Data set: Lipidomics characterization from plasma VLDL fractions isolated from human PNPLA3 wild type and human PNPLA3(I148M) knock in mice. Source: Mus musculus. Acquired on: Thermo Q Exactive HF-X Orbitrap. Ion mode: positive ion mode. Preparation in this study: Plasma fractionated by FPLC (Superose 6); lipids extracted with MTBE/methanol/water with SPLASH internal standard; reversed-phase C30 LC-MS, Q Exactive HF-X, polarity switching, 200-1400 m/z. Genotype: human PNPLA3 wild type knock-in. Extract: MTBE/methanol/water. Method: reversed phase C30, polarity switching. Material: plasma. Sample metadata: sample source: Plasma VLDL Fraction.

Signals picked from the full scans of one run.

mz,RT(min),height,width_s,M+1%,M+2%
854.570,10.61,2.2e6,9,53,18
393.339,10.80,1.7e6,4,-,-
830.570,10.98,6.7e6,11,56,18
780.554,11.00,5.7e6,11,49,14
730.539,11.04,2.3e6,10,41,18
756.555,11.23,1.9e7,16,48,13
689.560,11.25,2.7e6,9,44,12
494.566,11.29,2.3e6,9,39,7
804.555,11.30,1.5e6,11,50,-
792.555,11.30,1.5e6,11,48,14
806.570,11.35,1.8e7,11,50,15
271.152,11.44,1.4e6,342,13,-
876.560,11.48,2.2e6,8,50,16
599.504,11.48,1.0e6,6,35,-
780.555,11.52,8.1e6,11,50,-
782.570,11.60,2.2e7,11,49,13
253.091,11.60,2.2e6,347,-,-
902.576,11.60,1.6e6,8,57,15
343.173,11.60,1.0e6,301,-,-
225.096,11.66,1.3e6,343,8,-
768.555,11.69,1.6e6,11,49,17
832.586,11.77,9.7e5,12,53,-
201.135,11.82,1.5e6,451,-,-
327.250,11.83,1.3e6,219,20,-
794.570,11.85,9.7e5,13,47,13
744.554,11.94,4.2e6,11,45,16
756.554,11.98,1.1e7,11,48,12
322.295,11.99,1.4e6,438,-,-
366.321,12.01,1.4e6,373,-,-
305.269,12.01,9.9e5,384,20,-
211.155,12.02,1.4e6,335,-,-
225.171,12.05,3.7e6,326,-,-
702.652,12.07,4.5e6,29,-,-
667.613,12.07,1.9e6,27,-,-
685.625,12.08,2.7e7,30,51,24
707.607,12.08,2.1e7,10,50,14
770.570,12.08,2.5e6,24,47,-
743.678,12.08,1.1e6,6,67,-
729.662,12.10,3.3e6,7,48,-
859.761,12.10,9.3e5,10,-,-
773.688,12.11,6.7e6,21,-,-
745.694,12.11,1.5e6,17,-,-
703.575,12.15,5.4e7,11,42,12
725.557,12.15,1.7e6,9,44,-
806.570,12.17,4.7e8,13,51,14
828.552,12.17,1.6e7,13,54,17
201.638,12.17,4.0e6,13,16,-
201.644,12.17,3.6e6,12,16,-
201.888,12.17,2.1e6,13,-,-
817.559,12.17,2.0e6,8,103,-
201.895,12.17,1.8e6,11,-,-
829.054,12.17,1.1e6,9,-,-
807.644,12.17,1.1e6,12,-,-
422.762,12.18,1.1e6,9,59,-
844.526,12.18,9.4e5,10,63,-
806.641,12.21,2.2e6,11,-,-
774.691,12.26,3.6e6,24,29,-
755.556,12.26,1.6e6,8,-,-
668.618,12.26,9.8e5,28,-,-
665.656,12.27,8.7e6,22,50,16
376.395,12.27,7.2e6,5,30,-
854.567,12.27,3.4e6,9,71,15
789.683,12.27,1.7e6,20,60,-
832.585,12.28,8.4e7,11,52,16
706.538,12.30,1.7e6,11,-,-
730.664,12.30,1.3e6,17,29,-
760.629,12.31,4.2e6,7,40,-
738.647,12.33,1.5e8,9,45,12
792.590,12.34,1.7e6,8,49,-
890.577,12.34,1.0e6,7,51,-
202.130,12.34,9.7e5,16,-,-
737.641,12.36,7.2e6,8,-,-
738.725,12.36,1.0e6,8,-,-
805.623,12.36,9.9e5,7,-,-
738.570,12.36,9.7e5,6,55,-
369.351,12.37,1.2e7,11,32,5
267.106,12.37,7.9e6,12,10,-
239.111,12.37,7.8e6,12,-,-
253.091,12.37,7.3e6,12,8,-
764.545,12.37,5.0e6,5,43,-
225.096,12.37,4.1e6,11,9,-
211.116,12.37,1.4e6,12,-,-
759.588,12.39,4.2e7,8,41,11
570.548,12.39,3.2e7,8,40,8
742.561,12.39,8.9e6,8,45,10
569.541,12.39,2.0e6,7,-,-
830.626,12.39,1.4e6,7,54,-
732.554,12.43,1.7e7,11,47,12
610.185,12.43,2.2e6,8,52,40
723.602,12.45,8.1e6,15,46,12
729.591,12.45,3.2e6,10,48,13
703.628,12.45,2.3e6,14,38,11
271.151,12.45,1.8e6,17,-,-
745.657,12.45,1.4e6,17,52,-
211.155,12.45,1.2e6,19,-,-
209.176,12.45,1.2e6,22,-,-
261.110,12.45,1.0e6,14,-,-
343.173,12.46,1.0e6,18,-,-
764.522,12.48,2.0e7,6,45,12
408.308,12.48,9.6e5,16,-,-
